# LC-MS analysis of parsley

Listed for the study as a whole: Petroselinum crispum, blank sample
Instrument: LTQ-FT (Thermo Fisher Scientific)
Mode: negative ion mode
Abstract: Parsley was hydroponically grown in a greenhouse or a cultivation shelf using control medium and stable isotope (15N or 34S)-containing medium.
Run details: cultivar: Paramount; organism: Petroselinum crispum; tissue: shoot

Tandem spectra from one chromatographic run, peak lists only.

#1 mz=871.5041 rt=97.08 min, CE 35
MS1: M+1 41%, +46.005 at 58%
productMz = [279.167, 287.313, 379.044, 397.196, 455.489, 591.224, 592.525, 609.068, 638.929, 659.096, 663.626, 677.155, 754.874, 780.349, 781.812, 796.556, 809.943, 811.502, 825.264, 831.589, 835.441, 852.640, 853.687]
rel_int = [43, 7, 74, 98, 8, 100, 4, 42, 7, 31, 7, 33, 6, 5, 4, 4, 4, 10, 12, 9, 6, 8, 21]

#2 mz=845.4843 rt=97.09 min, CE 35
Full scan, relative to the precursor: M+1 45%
productMz = [553.488, 554.463, 682.599, 699.741, 700.513, 782.124]
rel_int = [11, 16, 7, 51, 100, 5]

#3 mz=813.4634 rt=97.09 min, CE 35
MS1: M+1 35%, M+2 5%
productMz = [281.100, 533.324, 534.346, 535.279, 536.254, 544.092, 559.311, 561.299, 563.458, 577.320, 745.836, 753.453, 767.084, 793.012]
rel_int = [5, 30, 14, 100, 8, 4, 5, 76, 12, 5, 5, 11, 6, 25]

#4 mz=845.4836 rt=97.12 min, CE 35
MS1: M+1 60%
productMz = [553.501, 681.493, 699.425, 780.999]
rel_int = [17, 5, 100, 8]

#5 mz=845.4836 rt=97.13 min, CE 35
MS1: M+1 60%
productMz = [553.507, 554.553, 682.662, 699.552, 700.511]
rel_int = [8, 13, 6, 36, 100]

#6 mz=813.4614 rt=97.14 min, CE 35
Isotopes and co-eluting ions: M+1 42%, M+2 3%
productMz = [277.273, 332.271, 394.024, 511.658, 533.324, 534.485, 535.400, 536.499, 560.664, 561.369, 562.444, 563.302, 567.209, 579.243, 595.817, 711.055, 724.736, 735.727, 745.473, 767.105, 777.568, 785.572, 792.857, 793.987]
rel_int = [9, 6, 4, 4, 48, 18, 100, 13, 5, 44, 13, 10, 4, 7, 6, 6, 4, 6, 18, 12, 4, 5, 19, 7]

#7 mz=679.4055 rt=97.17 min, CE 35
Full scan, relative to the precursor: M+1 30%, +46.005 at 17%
productMz = [211.168, 249.248, 253.139, 277.290, 401.173, 415.291, 419.178, 429.201, 447.212, 513.044, 541.353, 605.401, 632.896, 635.022, 660.310, 661.510]
rel_int = [23, 9, 6, 100, 25, 7, 31, 10, 17, 24, 5, 16, 10, 30, 9, 16]

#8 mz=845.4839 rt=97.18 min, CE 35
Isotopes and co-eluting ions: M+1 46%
productMz = [553.388, 554.460, 682.380, 699.598, 700.457]
rel_int = [11, 17, 8, 51, 100]

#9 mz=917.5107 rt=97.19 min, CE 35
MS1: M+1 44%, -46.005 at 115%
productMz = [311.117, 399.273, 481.557, 509.265, 551.328, 553.347, 639.360, 655.218, 661.505, 669.325, 685.534, 717.709, 727.687, 739.484, 745.611, 753.192, 766.732, 770.406, 811.982, 815.849, 830.569, 833.777, 852.386, 857.799, 869.257, 880.116, 881.536, 899.676, 903.513]
rel_int = [28, 100, 20, 18, 26, 29, 29, 81, 88, 48, 18, 24, 33, 31, 18, 22, 72, 35, 46, 80, 55, 26, 58, 20, 27, 42, 84, 38, 59]

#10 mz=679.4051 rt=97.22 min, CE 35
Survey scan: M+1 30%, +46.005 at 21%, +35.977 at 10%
productMz = [211.260, 235.197, 243.205, 253.136, 277.228, 401.105, 415.427, 419.231, 429.243, 447.377, 512.555, 513.265, 575.556, 577.636, 591.768, 605.308, 615.215, 619.521, 621.677, 632.819, 634.119, 635.180, 659.119, 660.894, 661.750]
rel_int = [31, 5, 5, 6, 100, 30, 10, 18, 8, 19, 7, 14, 5, 4, 7, 9, 6, 5, 6, 8, 6, 45, 8, 18, 13]

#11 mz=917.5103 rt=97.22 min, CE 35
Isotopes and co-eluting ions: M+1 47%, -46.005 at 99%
productMz = [278.987, 386.139, 431.500, 495.568, 515.314, 517.589, 593.099, 643.772, 667.230, 753.378, 771.590, 781.293, 815.980, 829.826, 833.355, 837.451, 849.261, 849.998, 853.172, 863.687, 867.041, 873.459, 880.862, 889.168, 896.994, 899.506]
rel_int = [15, 41, 30, 75, 51, 62, 35, 27, 17, 24, 43, 20, 52, 28, 32, 16, 24, 23, 24, 20, 64, 100, 40, 29, 38, 68]

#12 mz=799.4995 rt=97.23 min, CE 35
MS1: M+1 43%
productMz = [311.128, 345.245, 413.287, 431.272, 487.423, 505.232, 721.676, 725.373, 781.146]
rel_int = [8, 7, 56, 26, 100, 98, 7, 5, 6]

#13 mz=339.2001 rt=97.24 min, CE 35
productMz = [182.953, 184.008, 185.114, 275.251, 294.923, 321.214]
rel_int = [100, 63, 7, 9, 10, 26]

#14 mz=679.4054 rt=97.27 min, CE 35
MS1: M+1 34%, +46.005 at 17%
productMz = [211.093, 235.154, 249.168, 253.145, 277.253, 348.247, 401.304, 415.656, 419.218, 429.266, 447.267, 474.391, 499.235, 513.231, 557.318, 563.316, 593.782, 603.496, 605.447, 611.054, 615.543, 619.334, 620.581, 625.368, 633.307, 635.345, 642.212, 643.049, 659.089, 660.695, 661.458]
rel_int = [22, 17, 20, 9, 100, 7, 26, 5, 34, 19, 37, 4, 5, 9, 5, 5, 11, 5, 15, 4, 7, 6, 8, 6, 22, 65, 5, 12, 6, 5, 27]

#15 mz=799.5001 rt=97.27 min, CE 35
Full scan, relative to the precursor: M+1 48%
productMz = [413.393, 431.361, 487.333, 505.328]
rel_int = [49, 24, 91, 100]

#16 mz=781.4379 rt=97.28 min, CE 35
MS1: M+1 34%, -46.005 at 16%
productMz = [452.378, 457.254, 639.084, 718.083, 718.716, 724.158, 735.821, 736.541, 746.427, 763.916, 764.599]
rel_int = [4, 5, 8, 6, 7, 4, 11, 100, 13, 7, 4]

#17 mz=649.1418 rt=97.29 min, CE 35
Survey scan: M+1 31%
productMz = [339.364, 411.066, 587.461, 589.486, 591.318, 595.510, 605.213, 619.657, 630.343, 631.616, 633.511]
rel_int = [5, 5, 11, 10, 5, 4, 100, 6, 14, 21, 4]

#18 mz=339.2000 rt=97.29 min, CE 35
productMz = [182.939, 184.074, 185.132, 197.135, 239.201, 275.208, 276.339, 295.245, 311.130, 321.265]
rel_int = [100, 79, 5, 5, 7, 9, 5, 21, 5, 36]

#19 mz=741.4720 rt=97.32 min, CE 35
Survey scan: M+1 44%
productMz = [277.325, 505.332]
rel_int = [11, 100]

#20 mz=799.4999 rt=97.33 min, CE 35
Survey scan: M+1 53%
productMz = [311.317, 413.217, 431.360, 487.316, 505.402, 725.523]
rel_int = [4, 56, 30, 100, 98, 13]

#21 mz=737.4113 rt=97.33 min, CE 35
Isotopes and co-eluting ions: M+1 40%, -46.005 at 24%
productMz = [277.151, 279.286, 475.269, 691.325, 718.523, 719.543]
rel_int = [7, 6, 5, 100, 8, 7]

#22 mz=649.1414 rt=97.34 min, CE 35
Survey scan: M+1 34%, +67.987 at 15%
productMz = [281.288, 308.871, 412.265, 417.181, 547.193, 591.699, 603.180, 605.145, 630.672, 631.499]
rel_int = [4, 4, 8, 4, 4, 7, 12, 100, 21, 11]

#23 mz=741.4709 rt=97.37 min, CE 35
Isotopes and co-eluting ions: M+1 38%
productMz = [277.330, 505.285]
rel_int = [11, 100]

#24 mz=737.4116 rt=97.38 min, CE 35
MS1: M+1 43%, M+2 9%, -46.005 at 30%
productMz = [476.373, 690.678, 691.317, 719.109, 719.880]
rel_int = [4, 6, 100, 4, 5]

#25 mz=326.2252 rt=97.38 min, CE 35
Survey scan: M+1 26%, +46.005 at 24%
productMz = [107.104, 135.068, 146.981, 174.048, 175.050, 182.985, 184.031, 184.985, 189.028, 213.110, 239.237, 242.285, 257.140, 258.190, 282.215, 307.246, 309.090]
rel_int = [4, 100, 6, 26, 14, 69, 32, 15, 28, 6, 7, 12, 27, 8, 9, 10, 8]

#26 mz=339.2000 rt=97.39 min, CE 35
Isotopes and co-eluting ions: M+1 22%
productMz = [169.921, 182.918, 183.982, 197.085, 275.338, 279.237, 320.745, 321.367]
rel_int = [5, 100, 64, 10, 13, 6, 5, 30]

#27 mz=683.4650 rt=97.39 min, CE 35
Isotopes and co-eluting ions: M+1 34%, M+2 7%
productMz = [277.235, 279.320, 423.297, 447.398, 495.544, 637.257, 663.090, 665.306]
rel_int = [100, 4, 19, 6, 4, 4, 6, 27]

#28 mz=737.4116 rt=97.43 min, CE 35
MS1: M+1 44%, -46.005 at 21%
productMz = [223.128, 277.159, 691.220, 719.455]
rel_int = [6, 11, 100, 16]

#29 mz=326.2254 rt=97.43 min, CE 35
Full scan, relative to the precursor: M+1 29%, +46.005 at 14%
productMz = [106.991, 135.058, 170.148, 174.051, 174.976, 176.110, 182.946, 184.043, 189.061, 242.156, 257.173, 258.304, 281.344, 307.263, 308.246]
rel_int = [4, 100, 5, 28, 9, 7, 53, 27, 14, 26, 21, 9, 9, 7, 11]

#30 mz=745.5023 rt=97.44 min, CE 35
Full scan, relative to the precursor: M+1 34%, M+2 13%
productMz = [226.872, 279.254, 280.304, 342.315, 392.279, 415.319, 465.312, 484.241, 489.249, 490.331, 507.400, 508.173, 509.308, 510.473, 517.095, 677.809, 681.306, 682.139, 683.812, 688.546, 729.432, 730.146]
rel_int = [5, 100, 27, 14, 11, 25, 8, 5, 5, 6, 8, 33, 23, 14, 5, 5, 12, 14, 6, 4, 10, 7]

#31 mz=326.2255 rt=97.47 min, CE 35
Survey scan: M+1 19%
productMz = [106.949, 135.049, 174.106, 175.067, 183.050, 184.117, 185.196, 189.175, 196.908, 226.155, 242.137, 257.238, 258.180, 261.201, 262.034, 307.374, 308.364]
rel_int = [4, 100, 24, 12, 75, 31, 8, 21, 5, 6, 30, 30, 9, 5, 5, 4, 6]

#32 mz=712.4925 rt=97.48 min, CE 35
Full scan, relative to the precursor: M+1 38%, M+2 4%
productMz = [253.187, 279.265, 449.224, 450.316, 459.367, 665.816, 694.445]
rel_int = [37, 100, 8, 15, 6, 4, 7]

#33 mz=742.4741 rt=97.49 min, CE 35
productMz = [277.292, 412.307, 505.321, 506.278]
rel_int = [12, 12, 100, 69]

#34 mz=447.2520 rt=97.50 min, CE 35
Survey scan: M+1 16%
productMz = [279.236, 429.288]
rel_int = [100, 4]

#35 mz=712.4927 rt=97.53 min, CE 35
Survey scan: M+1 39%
productMz = [253.295, 279.215, 280.197, 425.662, 449.444, 450.346, 459.257, 476.228, 540.419, 668.489, 694.092, 697.521]
rel_int = [31, 100, 7, 4, 15, 10, 12, 7, 4, 5, 10, 10]

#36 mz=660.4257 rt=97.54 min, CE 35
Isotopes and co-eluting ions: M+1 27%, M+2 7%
productMz = [201.177, 279.349, 458.026, 476.415, 494.828, 565.618, 578.262, 605.340, 615.808, 624.223, 641.411]
rel_int = [93, 100, 10, 33, 5, 4, 4, 4, 7, 5, 15]

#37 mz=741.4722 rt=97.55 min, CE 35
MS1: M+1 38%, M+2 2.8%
productMz = [412.301, 505.301, 506.393, 697.659, 724.635]
rel_int = [7, 100, 51, 5, 5]

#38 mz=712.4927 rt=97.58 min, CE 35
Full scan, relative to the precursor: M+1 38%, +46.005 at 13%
productMz = [253.256, 279.214, 449.430, 450.321, 459.230, 460.328, 627.947, 693.447, 694.509]
rel_int = [36, 100, 8, 19, 7, 5, 5, 10, 7]

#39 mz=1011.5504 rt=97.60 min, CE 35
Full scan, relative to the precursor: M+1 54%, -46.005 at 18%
productMz = [372.045, 537.744, 555.556, 615.398, 858.961, 862.060, 927.056, 943.148, 947.216, 974.104, 990.799, 991.695, 993.471]
rel_int = [14, 100, 31, 16, 15, 14, 31, 32, 24, 37, 36, 17, 49]

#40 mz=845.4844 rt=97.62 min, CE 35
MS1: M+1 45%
productMz = [553.468, 681.585, 699.431, 780.981]
rel_int = [17, 7, 100, 6]
